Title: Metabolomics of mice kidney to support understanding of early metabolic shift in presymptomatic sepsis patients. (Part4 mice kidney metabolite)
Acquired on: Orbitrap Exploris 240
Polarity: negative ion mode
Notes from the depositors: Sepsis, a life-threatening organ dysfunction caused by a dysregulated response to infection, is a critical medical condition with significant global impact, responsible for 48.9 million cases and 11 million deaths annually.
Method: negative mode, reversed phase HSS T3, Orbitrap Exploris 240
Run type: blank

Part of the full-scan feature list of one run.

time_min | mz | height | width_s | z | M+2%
1.19 | 244.884 | 4.8e4 | 3 | - | -
1.19 | 106.944 | 4.8e4 | 3 | - | -
1.19 | 187.861 | 4.7e4 | 7 | - | -
1.19 | 125.899 | 4.7e4 | 4 | - | -
1.19 | 234.856 | 4.6e4 | 3 | - | -
1.19 | 240.872 | 4.2e4 | 5 | - | -
1.19 | 197.890 | 4.1e4 | 5 | - | -
1.19 | 162.934 | 3.2e4 | 8 | - | -
1.19 | 88.933 | 2.8e4 | 4 | - | -
1.19 | 212.877 | 2.8e4 | 4 | - | -
1.19 | 124.891 | 2.7e4 | 4 | - | -
1.19 | 101.934 | 2.5e4 | 16 | - | -
1.19 | 207.919 | 2.5e4 | 4 | - | -
1.22 | 251.002 | 6.4e4 | 3 | - | -
1.22 | 249.994 | 4.5e4 | 3 | - | -
1.22 | 206.004 | 2.8e4 | 3 | - | -
1.23 | 231.879 | 1.2e5 | 4 | 1 | 20
1.23 | 220.986 | 1.2e5 | 4 | - | -
1.23 | 157.016 | 1.1e5 | 2 | - | -
1.23 | 238.914 | 1.0e5 | 4 | - | -
1.23 | 248.943 | 1.0e5 | 4 | - | -
1.23 | 179.015 | 8.9e4 | 4 | - | -
1.23 | 228.886 | 7.7e4 | 4 | - | -
1.23 | 238.997 | 6.7e4 | 4 | - | -
1.23 | 178.018 | 6.0e4 | 3 | - | -
1.23 | 192.991 | 5.8e4 | 4 | - | -
1.23 | 219.990 | 5.7e4 | 4 | - | -
1.23 | 205.950 | 5.6e4 | 3 | - | -
1.23 | 160.935 | 5.0e4 | 4 | - | -
1.23 | 148.984 | 4.7e4 | 4 | - | -
1.23 | 238.001 | 4.4e4 | 3 | - | -
1.23 | 191.995 | 4.1e4 | 3 | - | -
1.23 | 194.924 | 4.1e4 | 5 | - | -
1.23 | 133.012 | 3.5e4 | 2 | - | -
1.23 | 117.000 | 3.3e4 | 3 | - | -
1.24 | 205.932 | 8.5e4 | 4 | - | -
1.24 | 230.883 | 6.3e4 | 4 | - | -
1.24 | 184.879 | 5.7e4 | 4 | - | -
1.24 | 195.921 | 5.4e4 | 3 | - | -
1.24 | 175.983 | 5.1e4 | 4 | - | -
1.24 | 221.988 | 3.8e4 | 5 | - | -
1.24 | 267.906 | 3.1e4 | 4 | - | -
1.24 | 277.935 | 3.0e4 | 3 | - | -
1.24 | 143.932 | 2.6e4 | 5 | - | -
1.25 | 194.990 | 6.5e4 | 5 | - | -
1.25 | 151.914 | 5.0e4 | 5 | - | -
1.25 | 251.938 | 4.3e4 | 5 | - | -
1.25 | 194.907 | 3.8e4 | 5 | - | -
1.25 | 223.849 | 2.7e4 | 4 | - | -
1.25 | 222.903 | 2.7e4 | 5 | - | -
1.26 | 102.934 | 8.4e4 | 15 | - | -
1.28 | 143.884 | 8.1e4 | 8 | - | -
1.28 | 500.784 | 4.2e4 | 9 | - | -
1.29 | 238.875 | 1.3e5 | 8 | - | -
1.29 | 213.873 | 1.0e5 | 8 | - | -
1.29 | 123.878 | 1.0e5 | 8 | - | -
1.29 | 148.879 | 8.8e4 | 8 | - | -
1.29 | 656.715 | 8.2e4 | 8 | - | -
1.29 | 252.916 | 7.8e4 | 8 | - | -
1.29 | 303.913 | 7.5e4 | 8 | - | -
1.29 | 220.909 | 7.1e4 | 8 | - | -
1.29 | 165.844 | 6.7e4 | 8 | - | -
1.29 | 145.881 | 6.2e4 | 7 | - | -
1.29 | 240.872 | 4.6e4 | 7 | - | -
1.29 | 150.876 | 3.6e4 | 8 | - | -
1.29 | 267.887 | 3.2e4 | 7 | - | -
1.29 | 342.825 | 2.8e4 | 7 | - | -
1.30 | 283.856 | 6.2e4 | 7 | - | -
1.30 | 230.843 | 3.9e4 | 7 | - | -
1.30 | 295.882 | 3.5e4 | 7 | - | -
1.31 | 293.885 | 1.1e5 | 7 | - | -
1.31 | 275.919 | 9.1e4 | 7 | - | -
1.31 | 265.890 | 8.7e4 | 7 | - | -
1.31 | 210.879 | 6.1e4 | 7 | - | -
1.31 | 228.846 | 6.1e4 | 8 | - | -
1.31 | 171.879 | 4.7e4 | 7 | - | -
1.31 | 158.908 | 4.4e4 | 8 | - | -
1.31 | 227.901 | 3.2e4 | 7 | - | -
1.33 | 189.871 | 1.2e5 | 8 | - | -
1.33 | 315.864 | 6.2e4 | 15 | - | -
1.33 | 157.863 | 4.1e4 | 9 | - | -
1.33 | 285.853 | 4.1e4 | 9 | - | -
1.34 | 248.904 | 8.6e4 | 8 | - | -
1.34 | 136.903 | 3.8e4 | 7 | - | -
1.34 | 203.889 | 3.4e4 | 7 | - | -
1.36 | 219.899 | 1.0e5 | 2 | - | -
1.36 | 238.911 | 7.6e4 | 2 | - | -
1.36 | 293.921 | 5.4e4 | 2 | - | -
1.36 | 213.910 | 5.2e4 | 2 | - | -
1.36 | 227.931 | 4.8e4 | 3 | - | -
1.36 | 380.885 | 3.8e4 | 2 | - | -
1.36 | 303.950 | 2.8e4 | 2 | - | -
1.38 | 235.962 | 6.8e4 | 3 | - | -
1.38 | 346.865 | 4.2e4 | 52 | 1 | -
1.38 | 335.887 | 3.9e4 | 3 | - | -
1.38 | 481.818 | 3.1e4 | 3 | - | -
1.38 | 185.947 | 2.7e4 | 8 | - | -
1.38 | 302.874 | 2.5e4 | 17 | - | -
1.39 | 128.878 | 1.4e5 | 4 | - | -
1.39 | 164.836 | 1.2e5 | 4 | - | -
